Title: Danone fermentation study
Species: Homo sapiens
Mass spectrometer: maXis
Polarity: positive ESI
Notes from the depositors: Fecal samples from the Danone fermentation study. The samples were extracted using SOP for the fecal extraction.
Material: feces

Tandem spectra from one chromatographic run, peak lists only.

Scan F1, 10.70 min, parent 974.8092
971.6276  674
875.9318  463
838.8403  966
770.8503  516
702.8669  1534
566.8780  1164
507.1944  476
498.9020  1362
430.9101  3506
363.9307  542
362.9281  3030
294.9413  1085
228.9565  582
227.9560  1111
226.9524  10000
158.9651  1151
117.8443  463
90.9754  516

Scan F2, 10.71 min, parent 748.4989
748.4919  1669
746.5037  888
744.8394  1180
727.1951  683
726.8340  1425
726.5067  3718
726.1735  4429
725.8385  7007
725.4996  10000
725.1581  6421
724.8185  6099
709.3804  1307
706.8247  683
706.4960  1190
706.1523  1581
437.1985  839
362.9288  1132
226.9521  1249

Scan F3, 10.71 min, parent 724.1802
721.4787  1345
720.4478  1186
720.1396  1097
718.8364  1044
709.8165  1416
709.4822  1044
707.1674  1044
706.8148  3787
706.4886  5806
706.1512  8408
704.9661  1097
687.4485  1362
686.4389  3328
685.4352  10000
685.3210  1044
561.3646  1097
226.9558  2177
87.0451  1610

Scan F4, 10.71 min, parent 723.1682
721.5156  970
721.4725  1157
720.7478  933
706.4697  1978
706.1489  2781
686.4360  3079
685.4398  10000
447.9016  1157
447.2952  1213
409.7632  1082
362.9318  1100
350.2156  1157
331.2112  989
286.8719  1026
226.9543  2277

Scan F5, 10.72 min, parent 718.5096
716.4810  4185
716.3594  831
716.1520  8042
715.8201  9434
715.4800  10000
714.8034  956
612.4190  909
554.8776  847
525.3505  956
466.3054  941
438.2944  878
437.7713  941
409.2686  847
350.2141  1097
313.1972  941
226.9498  3433
87.0434  925
81.0310  1160

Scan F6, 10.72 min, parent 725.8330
725.8329  10000
724.2540  296
724.1577  180
723.9989  170
723.8386  310
723.5127  208
723.1707  153
707.1512  250
706.8199  880
706.4857  1568
706.1484  1237
705.7939  169
687.4370  215
686.4445  444
685.4389  1131
677.8387  95
226.9501  113
87.0450  105

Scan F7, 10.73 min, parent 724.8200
724.8232  10000
723.1644  591
722.2242  302
721.9984  209
721.4725  278
721.2914  206
710.1369  233
707.1547  333
706.8234  1013
706.4849  1932
706.1522  1682
686.4468  663
685.4363  2190
226.9480  518
200.1244  216
158.9662  330
117.0905  244
87.0391  271

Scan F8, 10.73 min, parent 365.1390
365.1368  10000
363.2116  107
243.0995  80
226.9511  1641
186.8878  71
163.0713  95
158.9625  1320
90.9765  986

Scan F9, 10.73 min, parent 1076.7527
1076.7456  10000
1075.2524  317
1073.7438  345
1053.7349  251
1053.2164  434
1052.7561  256
1048.2018  273
1047.7418  362
906.8177  228
770.8511  490
498.9030  401
430.9189  234
362.9250  535
337.1058  251
265.9634  239
226.9510  2766
190.9360  234
158.9624  713

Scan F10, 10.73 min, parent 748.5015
748.5024  683
746.5751  641
745.1761  609
744.8325  557
734.8585  557
726.5026  2133
726.1698  4707
725.8330  10000
725.7448  883
725.4956  8403
725.1566  4316
724.8223  2888
706.8195  578
474.9366  567
336.9315  578
243.9419  567
226.9519  1428
90.9764  883

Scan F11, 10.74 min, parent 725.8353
725.8345  10000
724.2518  114
724.1812  146
724.0045  199
723.8351  205
723.5026  136
723.1740  179
722.7103  86
722.5087  89
707.4947  119
707.1599  187
706.8247  329
706.4861  901
706.1594  604
686.4400  324
685.4385  733
215.1464  89
87.0431  169

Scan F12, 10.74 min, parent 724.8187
724.8242  10000
723.1727  345
722.5101  341
722.4754  302
721.4939  639
709.9891  302
709.4907  449
707.1497  321
706.8228  1270
706.4839  1804
706.1573  1599
687.4380  445
686.4459  1134
685.4370  3214
505.3381  275
302.2053  298
226.9491  352
158.9671  360

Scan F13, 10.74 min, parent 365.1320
365.1375  10000
363.2444  97
243.0993  199
227.9373  59
226.9515  1467
163.0782  136
159.9699  115
158.9647  1249
91.9760  73
90.9768  1461

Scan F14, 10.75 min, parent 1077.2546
1077.2517  10000
1075.7385  5283
1073.5308  228
1053.2372  354
1048.2462  273
1047.7400  304
1011.8894  268
770.8472  339
702.8793  278
566.8943  324
498.8980  395
430.9154  592
362.9261  491
362.8800  243
360.2213  243
226.9522  1301
158.9642  299

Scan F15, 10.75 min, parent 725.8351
725.8342  10000
724.2569  168
724.1840  166
723.9799  140
723.8409  112
723.5091  117
722.4904  60
709.7439  60
707.4988  95
707.1776  99
706.8265  321
706.4919  252
706.1512  438
687.4423  66
686.4426  331
685.4374  661
305.8715  59
226.9500  101

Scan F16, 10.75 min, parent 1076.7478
1076.7496  10000
1074.7869  298
1054.7178  190
1053.7308  212
1053.2284  255
1048.2308  398
1047.7288  372
770.8544  290
702.8676  242
498.9028  169
430.9134  480
420.9203  186
365.1274  195
362.9218  363
298.9877  190
294.9444  247
226.9511  1833
158.9658  355

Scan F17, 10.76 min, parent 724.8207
724.8204  10000
723.1708  712
722.4734  324
721.5568  471
721.5035  462
706.8148  560
706.4889  1802
706.1553  1173
686.4426  1840
685.4398  2578
679.4620  506
619.4026  516
380.7410  358
364.2489  329
363.9183  452
273.1929  457
226.9495  417

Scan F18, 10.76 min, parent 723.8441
723.8535  2639
721.4996  1353
720.0007  1696
710.1505  1846
706.4999  3606
706.1591  3284
686.4442  3562
685.4366  10000
563.3800  1395
467.3138  1738
226.9508  1566
158.9670  1588

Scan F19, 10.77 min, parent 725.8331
725.8330  10000
724.2544  130
724.1811  245
724.0048  101
723.8421  180
723.4841  86
722.4945  60
706.8181  141
706.4874  285
706.1430  228
686.4355  330
685.4378  403
677.4344  74
621.4303  65
467.3049  104
226.9488  87
186.1231  68
117.0922  60

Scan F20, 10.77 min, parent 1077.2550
1077.2529  10000
1075.7301  2695
1074.7823  353
1074.2843  445
1073.7455  209
1053.2395  227
1053.2015  174
1052.7257  218
1048.7417  301
1047.7242  388
906.8224  288
851.5794  192
702.8782  214
430.9168  423
362.9293  510
337.1039  174
299.2212  170
226.9532  1217

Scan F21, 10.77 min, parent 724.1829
724.1837  1544
721.5631  1873
710.2334  1274
706.8173  1235
706.1488  5229
705.8058  1139
686.4436  4324
685.4386  10000
563.3714  1525
496.8420  1660
467.3125  1351
447.2896  2336
363.9111  1371
313.1983  1235
305.8754  1351
226.9487  1776

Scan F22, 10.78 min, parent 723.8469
722.2520  1605
721.4852  3059
706.4414  1670
686.4400  4187
685.4380  10000
679.4683  1952
563.3663  1541
554.8822  2018
438.2923  1649
389.2517  2559
226.9490  2278
87.0446  1583

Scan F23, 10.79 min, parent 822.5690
822.5693  10000
821.0499  1049
820.9189  1091
820.5602  1525
819.8904  1021
819.2180  657
818.5593  1063
818.2739  1259
803.5851  629
803.2116  1119
802.8801  811
791.9376  643
786.0171  741
743.8390  657
725.5071  685
430.9229  979
252.8732  587
226.9508  2952

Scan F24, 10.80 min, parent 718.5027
716.1491  10000
715.8201  7339
715.4836  6768
554.3725  2222
525.8477  3435
525.3494  3435
496.3387  3838
487.3099  2524
467.8058  2390
467.3175  2390
438.7929  2491
409.7687  2795
409.2659  2323
331.2110  3501
305.8731  2290
226.9520  7339
158.9631  2290
81.0338  3164

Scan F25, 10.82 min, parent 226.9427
184.2069  422
158.9635  5103
90.9766  10000

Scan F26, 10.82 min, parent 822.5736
821.0485  4654
820.9590  3334
820.5457  8678
820.4743  4168
819.2320  7154
818.9116  6248
818.5592  3334
803.8765  4790
803.2138  6042
802.8860  7154
797.8634  3124
797.5091  3472
725.8191  3402
498.9112  3542
337.1035  3124
294.9400  4374
226.9496  10000
158.9634  6804

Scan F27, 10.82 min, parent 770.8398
769.1809  2698
768.8549  2181
768.6089  566
768.5442  757
768.2528  667
768.0215  637
767.7705  596
726.4888  899
726.1616  728
725.8312  2759
725.4949  1566
706.6232  637
566.8848  1727
498.9071  1495
430.9125  2585
362.9258  2131
226.9501  10000
158.9649  2181

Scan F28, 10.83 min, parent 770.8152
769.1866  4155
768.8584  2449
768.7842  880
744.5026  2133
726.8113  935
726.4963  1197
726.1641  2805
725.8250  4004
725.4989  2725
634.8701  1514
566.8887  2476
498.9001  3796
469.9114  1018
430.9141  3206
362.9246  2861
227.9539  867
226.9498  10000
158.9621  3770

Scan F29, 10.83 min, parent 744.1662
744.1658  2137
742.5137  413
740.8354  478
726.8368  519
726.4927  2054
726.1611  6489
725.8308  10000
725.4940  9746
725.1573  555
724.8195  873
677.5803  626
676.5759  590
430.9200  496
362.9242  472
226.9499  685

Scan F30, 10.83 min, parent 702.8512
700.4671  1181
699.9657  530
699.4558  1514
699.3187  401
698.9376  848
566.8844  1272
498.8995  750
431.9137  651
430.9093  3943
365.1327  1870
363.9315  416
362.9261  2211
294.9384  401
265.9614  485
226.9494  10000
158.9636  1840
90.9762  817

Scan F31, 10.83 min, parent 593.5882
593.5916  2722
591.8948  709
591.4667  824
591.3723  755
590.6334  847
570.7451  938
557.8242  801
523.2819  709
522.9019  732
456.8401  916
327.3350  3271
312.3264  824
311.3080  1190
310.3093  10000
309.3232  2059
262.9042  709
226.9483  1487
184.8895  1053

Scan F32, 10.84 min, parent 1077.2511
1077.2471  10000
1075.7308  451
1075.5820  123
1075.2682  148
1074.8854  92
1074.7706  162
1074.2733  148
1073.0536  89
906.8098  97
853.5976  85
770.8488  111
702.8625  145
679.4754  80
634.8746  116
430.9182  278
362.9195  191
226.9497  544
158.9642  181

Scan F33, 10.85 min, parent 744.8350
744.8370  1798
727.1627  601
726.8353  1176
726.5031  1648
726.1649  6353
725.8298  10000
725.4954  9072
725.1528  601
724.8157  420

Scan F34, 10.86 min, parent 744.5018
744.4993  2297
726.8356  581
726.4965  2118
726.1679  5161
725.8304  10000
725.4988  6475
226.9550  562

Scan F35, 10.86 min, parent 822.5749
822.5689  10000
821.0616  1055
820.9150  980
820.5677  1404
818.8675  587
818.5333  947
803.2349  511
802.9114  424
802.5452  490
798.5162  620
786.0096  598
785.3359  544
774.8827  435
774.1129  500
726.4961  479
699.4852  414
226.9485  2002
90.9794  468

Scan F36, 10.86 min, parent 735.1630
735.1653  5635
733.4907  5181
732.0358  907
731.8195  1766
731.5239  1312
731.1406  1169
716.8021  1193
698.4620  1337
689.4558  1909
662.2917  1050
526.6429  907
431.9215  1241
430.9118  5249
422.8796  931
362.9269  2267
294.9356  1193
226.9522  10000
158.9631  3364

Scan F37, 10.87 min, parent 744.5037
744.4999  4285
726.8408  744
726.5027  1791
726.1702  5073
725.8350  10000
725.4990  8755
725.1374  499
226.9496  519

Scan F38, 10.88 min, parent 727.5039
725.8342  10000
725.4997  7842

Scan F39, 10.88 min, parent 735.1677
735.1608  7464
733.4933  2651
732.5958  834
732.5619  890
731.5176  1136
730.3494  757
619.4325  738
571.0519  852
499.9321  757
430.9156  3902
421.2408  738
362.9248  3049
333.1939  871
294.9365  1951
265.9666  814
226.9528  10000
175.1315  738
158.9637  1496

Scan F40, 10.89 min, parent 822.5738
822.5666  10000
820.9139  545
820.7533  464
820.5748  1331
819.5623  964
818.9000  625
805.3997  420
803.5667  723
802.8609  473
799.4939  455
786.0157  616
785.5249  938
770.8596  446
747.5554  545
616.5740  652
566.8936  482
430.9088  911
226.9503  3347

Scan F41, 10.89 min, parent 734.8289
734.8286  3931
733.2677  905
732.0567  1152
731.6022  1420
731.5041  1708
731.1480  1461
730.8419  947
698.4688  1296
688.1555  864
680.4818  988
498.9045  1029
430.9118  2778
362.9286  1749
234.9665  864
226.9519  10000
226.9250  1399
158.9646  4526
87.0456  1029

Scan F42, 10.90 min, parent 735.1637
735.1672  8418
733.6501  1004
733.5369  1795
733.5031  1667
733.1755  1560
731.8156  1688
731.5135  1240
689.4459  1902
498.9106  1538
431.9202  1068
430.9143  3270
421.2366  1240
362.9334  1240
294.9333  1324
259.9252  961
226.9531  10000
158.9614  1709
90.9784  1260

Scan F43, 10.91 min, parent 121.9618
107.0728  10000

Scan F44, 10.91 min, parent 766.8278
764.8639  1240
764.5776  1039
763.5179  2341
745.1657  1534
744.8320  1876
744.5036  4373
744.1629  1705
726.1735  2108
725.8320  3364
725.4971  3735
566.8913  2279
498.8990  3613
430.9137  2325
362.9262  2900
227.9586  1085
226.9529  10000
158.9634  3613
101.0714  6421

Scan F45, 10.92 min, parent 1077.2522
1077.2561  10000
1075.7439  332
1075.6620  99
1074.8704  84
1074.7832  95
1074.2672  204
1039.2362  107
796.5546  113
770.8666  190
566.8794  99
460.9078  82
430.9145  231
389.2530  87
371.2476  91
362.9231  177
226.9525  779
175.0340  93
158.9654  103

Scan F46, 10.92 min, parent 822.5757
822.5732  10000
821.0339  948
820.9078  666
820.6346  676
820.5515  1412
820.4741  434
802.9036  767
802.5411  545
798.5644  404
756.9988  444
752.8660  394
725.8361  494
617.5262  383
430.9240  706
362.9295  828
226.9510  1987
216.9315  414
158.9666  737

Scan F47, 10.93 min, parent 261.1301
261.1292  10000
239.0849  264
217.2540  165
205.1257  158
82.0253  191

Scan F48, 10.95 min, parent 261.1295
261.1311  10000
245.1618  177
229.1978  112
215.0645  102
206.1179  102
205.1064  198
179.1071  166
148.0729  150
146.0744  112
132.0880  134
99.9431  187

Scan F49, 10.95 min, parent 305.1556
305.1578  10000
303.1890  164
282.0446  186
257.9923  156
233.2227  186
232.8665  164
212.2360  543
212.1688  327
205.1126  141
101.0707  179
91.0581  141
78.9798  134

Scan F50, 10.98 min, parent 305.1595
305.1573  10000
303.1408  140
248.1635  221
238.9960  221
213.2389  401
212.2323  261
91.0550  307

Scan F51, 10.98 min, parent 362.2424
362.2419  10000
360.3589  469
226.9512  6323
226.9230  626
158.9633  5117
90.9767  6797

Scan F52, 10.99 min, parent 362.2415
362.2416  10000
360.3510  176
261.1476  186
227.9577  288
226.9490  3418
158.9629  3452
90.9768  2549

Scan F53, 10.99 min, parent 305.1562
305.1568  10000
303.1404  318
303.1100  261
303.0875  212
257.1877  113
212.2440  360
175.8101  169
170.9631  162
120.9836  148
91.0546  995

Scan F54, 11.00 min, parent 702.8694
701.1080  413
699.4540  1151
669.4352  527
566.8906  1055
498.8992  2003
430.9122  7339
420.8834  413
365.1277  703
363.9289  641
362.9228  2725
294.9353  817
226.9518  10000
158.9640  3066
90.9744  782

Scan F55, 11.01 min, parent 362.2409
362.2418  10000
226.9515  2971
158.9641  1965
148.1664  161
90.9763  1823

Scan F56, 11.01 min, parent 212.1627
212.1623  5400
131.0872  912
130.0860  10000
130.0629  638

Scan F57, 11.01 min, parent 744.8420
744.8388  10000
743.1732  556
742.8779  407
742.8378  549
742.5062  1255
726.8323  599
726.5015  2697
726.1643  6434
726.0323  457
725.8334  9334
725.7578  407
725.6691  399
725.4975  8115
725.4268  421
720.9182  471
362.9222  528
226.9504  471
200.9512  656

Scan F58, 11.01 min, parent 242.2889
240.2596  1862
240.1659  2255
224.1456  2157
200.1148  1568
199.2137  1568
198.9901  2549
198.1008  3038
144.0968  2646
141.1617  1862
125.9091  1765
125.1444  3235
123.1185  1666
107.9662  2843
99.1144  3235
85.1010  10000

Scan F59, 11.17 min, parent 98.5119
96.0095  9224
90.9478  1881
89.9622  415
87.0042  10000
86.0061  960

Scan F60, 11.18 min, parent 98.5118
97.0075  821
96.0097  10000
95.0141  445
90.9482  1345
87.0050  5771

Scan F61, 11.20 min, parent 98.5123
97.0110  1300
96.0092  10000
95.9829  400
90.9495  2086
88.0044  471
87.0050  8701
80.9755  529
78.0001  872

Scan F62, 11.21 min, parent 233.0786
233.0764  10000
217.8842  417
214.9968  513
212.9185  385
211.9371  2452
210.9435  449
209.9573  481
209.0471  385
193.9175  369
188.9261  385
177.9694  417
173.9820  369
170.9135  1315
169.9269  513
161.0026  545
155.9745  449
105.0412  930
102.9512  385

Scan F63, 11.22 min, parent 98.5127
97.0123  1726
96.0100  5747
90.9484  1221
88.0027  611
87.0047  10000
86.9465  463
86.0078  1284
80.9738  442
77.9976  2252

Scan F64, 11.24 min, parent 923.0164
923.0099  10000
791.0048  1244
789.9882  6192
678.9794  812
677.9772  5188
657.9658  1624
565.9679  2601
545.9569  1383
474.9451  711
453.9421  723
451.9561  913
431.9465  596
321.9257  1294
256.9678  825
250.9109  736
247.9345  1586
229.9193  774
175.9870  749

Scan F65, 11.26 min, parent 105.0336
105.0349  10000
95.0487  1141
91.9557  537
77.0363  1946

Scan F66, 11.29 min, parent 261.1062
261.1086  10000
256.9384  671
252.8479  579
248.8356  640
247.9059  671
246.8932  915
245.8925  854
239.9227  671
237.9192  793
230.0711  1311
228.8656  854
220.9136  701
209.1416  701
191.0086  579
162.0074  1281
161.0832  762
139.0733  854
126.9694  610

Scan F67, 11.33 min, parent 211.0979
206.9361  574
199.9497  417
195.1221  557
193.9279  626
188.9913  522
188.9196  817
172.9760  661
171.0122  643
153.0911  452
150.0635  2122
149.1345  591
149.0597  10000
105.0335  1860
77.0396  539

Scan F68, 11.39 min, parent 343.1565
323.8909  458
308.8618  458
269.8473  439
262.8995  573
255.0118  668
250.8909  553
176.9880  496
165.0727  477
164.0770  1718
163.0750  10000
105.0321  4236
97.9046  477

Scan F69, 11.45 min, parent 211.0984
211.1003  526
188.9220  526
150.0611  1781
149.0594  10000
130.0859  717
105.0335  3875

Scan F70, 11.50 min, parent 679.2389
614.6934  507
608.4144  555
599.0801  507
564.6821  435
537.6719  483
518.7921  507
507.7790  435
492.0715  773
491.8495  483
490.8248  555
400.1819  652
385.0142  555
367.1470  435
366.1409  1740
365.1353  10000
349.9906  435
337.1062  3721
337.0588  773

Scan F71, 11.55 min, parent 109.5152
106.0186  1453
105.0229  1047
98.0141  690
96.0100  3999
95.9917  690
95.0112  571
88.0066  571
87.0048  10000
86.0056  1285

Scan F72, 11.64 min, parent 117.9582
117.9577  7187
99.9423  5940
95.9533  5000
74.9413  10000

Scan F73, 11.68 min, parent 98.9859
98.9844  10000
96.0101  9585
90.9462  969
88.9533  761
87.0045  9102
82.9967  1038
80.9733  796
77.9989  1661

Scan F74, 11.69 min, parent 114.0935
108.9576  3972
100.9414  2462
90.9475  10000
